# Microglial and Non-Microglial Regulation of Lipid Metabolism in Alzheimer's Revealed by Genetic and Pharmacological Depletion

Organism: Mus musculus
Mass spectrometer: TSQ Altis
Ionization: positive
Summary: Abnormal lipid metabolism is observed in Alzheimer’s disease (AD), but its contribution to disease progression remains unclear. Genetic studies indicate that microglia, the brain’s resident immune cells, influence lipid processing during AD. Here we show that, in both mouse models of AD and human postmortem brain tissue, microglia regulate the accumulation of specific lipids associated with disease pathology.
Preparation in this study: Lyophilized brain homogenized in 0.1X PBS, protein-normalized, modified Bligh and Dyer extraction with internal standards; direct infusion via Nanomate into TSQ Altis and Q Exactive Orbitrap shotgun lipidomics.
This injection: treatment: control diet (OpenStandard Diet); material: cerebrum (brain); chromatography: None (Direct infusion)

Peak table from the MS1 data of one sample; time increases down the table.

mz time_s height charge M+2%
647.4 383 3.4e5 - -
902.3 383 3.2e5 - -
822.9 384 8.1e5 - -
859.1 384 2.8e5 - -
659.6 384 2.8e5 - -
624.6 385 3.1e5 - -
897.5 386 4.6e5 - -
905.7 386 3.2e5 - -
975.4 386 2.9e5 - -
687.7 386 3.9e5 - -
884.1 386 3.1e5 - -
876.1 386 3.0e5 - -
919.7 386 2.8e5 - -
730.5 387 8.6e5 - -
727.9 387 4.3e5 - -
879.6 387 3.4e5 - -
703.5 387 3.1e5 - -
627.4 387 3.0e5 - -
662.8 388 2.8e5 - -
826.2 389 5.0e5 - -
904.3 389 3.0e5 - -
984.7 389 2.9e5 - -
943.7 390 3.1e5 - -
942.3 390 3.0e5 - -
921.0 390 2.8e5 - -
691.2 390 5.0e5 - -
678.3 390 3.3e5 - -
605.4 390 3.2e5 - -
923.5 390 3.1e5 - -
686.5 390 2.8e5 - -
980.8 390 2.8e5 - -
872.6 391 4.1e5 - -
689.5 391 3.6e5 - -
952.4 391 3.0e5 - -
938.3 391 3.0e5 - -
917.1 391 2.8e5 1 -
947.9 391 2.8e5 - -
746.6 392 1.5e6 - -
864.6 392 4.7e5 - -
629.6 392 4.0e5 - -
